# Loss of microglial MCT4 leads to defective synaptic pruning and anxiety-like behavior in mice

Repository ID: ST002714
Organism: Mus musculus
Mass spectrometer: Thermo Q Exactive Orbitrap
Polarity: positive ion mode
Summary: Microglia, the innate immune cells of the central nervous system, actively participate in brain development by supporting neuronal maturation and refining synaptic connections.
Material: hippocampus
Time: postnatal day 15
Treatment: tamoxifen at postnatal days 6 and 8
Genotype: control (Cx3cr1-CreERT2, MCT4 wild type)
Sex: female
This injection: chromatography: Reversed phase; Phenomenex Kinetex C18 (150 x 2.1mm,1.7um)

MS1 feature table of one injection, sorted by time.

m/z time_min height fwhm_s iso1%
288.919 4.17 3.1e5 13 -
68.993 4.17 3.0e5 11 -
110.016 4.17 2.8e5 5 -
154.984 4.17 2.3e5 5 -
215.984 4.17 1.7e5 8 -
316.914 4.17 1.3e5 10 -
109.989 4.17 1.3e5 11 -
117.935 4.17 1.2e5 21 -
155.000 4.17 9.5e4 11 -
182.977 4.17 9.2e4 11 -
129.952 4.17 7.9e4 14 -
404.816 4.17 7.1e4 14 -
199.978 4.17 7.1e4 4 -
306.892 4.17 6.7e4 8 -
317.900 4.17 5.8e4 12 -
329.918 4.17 5.5e4 3 -
82.019 4.17 4.9e4 3 -
140.962 4.17 4.4e4 3 -
192.056 4.17 3.4e4 2 -
210.933 4.17 1.1e5 28 -
230.983 4.17 1.0e5 11 -
113.959 4.17 7.6e4 5 -
449.814 4.17 5.5e4 8 -
196.994 4.17 5.2e4 2 -
186.118 4.17 4.3e4 2 -
232.961 4.17 4.2e4 2 -
112.520 4.18 1.3e5 4 -
127.967 4.18 2.9e5 14 -
159.965 4.18 1.9e5 14 -
231.971 4.18 6.8e4 8 -
118.065 4.18 4.3e4 5 -
275.889 4.19 1.4e5 9 -
115.964 4.19 2.8e5 2 -
302.897 4.19 7.7e4 14 -
149.956 4.19 6.0e4 11 -
237.938 4.19 5.9e4 11 -
242.983 4.19 5.9e4 19 -
156.966 4.20 4.6e5 23 -
238.928 4.20 2.1e5 18 -
154.985 4.20 1.9e5 5 -
184.961 4.20 1.8e5 20 -
170.981 4.20 1.7e5 13 -
190.004 4.20 8.7e4 13 -
234.943 4.20 6.0e4 5 -
85.076 4.20 4.8e4 3 -
303.884 4.20 2.8e5 12 -
72.081 4.20 2.7e5 18 -
169.998 4.20 2.5e5 13 -
303.058 4.20 1.9e5 18 -
187.960 4.20 1.1e5 18 -
102.039 4.20 9.0e4 6 -
214.988 4.20 7.8e4 40 -
318.908 4.20 7.6e4 29 -
126.537 4.20 5.1e4 3 -
281.904 4.20 5.0e4 4 -
187.004 4.20 4.5e4 2 -
353.834 4.20 4.5e4 3 -
97.076 4.20 3.3e4 3 -
193.974 4.21 2.5e5 11 -
260.924 4.21 1.9e5 19 -
155.000 4.21 8.1e4 4 -
315.880 4.21 7.7e4 7 -
304.926 4.21 7.1e4 9 -
187.988 4.21 6.3e4 6 -
160.966 4.21 6.0e4 16 -
141.051 4.21 3.9e4 2 -
142.991 4.21 3.6e4 2 -
192.056 4.21 3.6e4 2 -
218.984 4.22 4.1e5 25 -
253.910 4.22 1.1e5 16 -
211.968 4.22 9.0e4 13 -
111.538 4.22 5.7e4 6 -
274.901 4.22 4.7e4 38 -
143.959 4.22 4.2e4 3 -
148.954 4.22 4.1e4 9 -
225.915 4.22 6.1e4 16 -
236.957 4.23 5.1e4 15 -
187.127 4.24 3.5e4 3 -
139.497 4.25 3.3e4 4 -
258.886 4.25 5.0e4 3 -
132.987 4.25 4.7e4 4 -
162.034 4.25 4.0e4 2 -
391.284 4.25 3.2e4 2 -
203.995 4.25 3.1e4 3 -
105.954 4.25 2.9e4 2 -
112.520 4.27 9.8e4 7 -
98.060 4.27 4.2e4 7 -
111.081 4.27 3.4e4 4 -
154.999 4.27 5.1e4 10 -
187.004 4.27 2.9e4 3 -
119.014 4.28 3.2e4 6 -
113.960 4.28 7.9e4 7 -
199.001 4.28 5.1e4 27 -
83.058 4.29 1.5e5 3 -
183.986 4.29 9.9e4 6 -
199.998 4.29 4.6e4 4 -
167.006 4.29 4.5e4 8 -
83.063 4.29 1.4e5 5 -
126.990 4.29 8.9e4 2 -
167.977 4.29 3.6e4 3 -
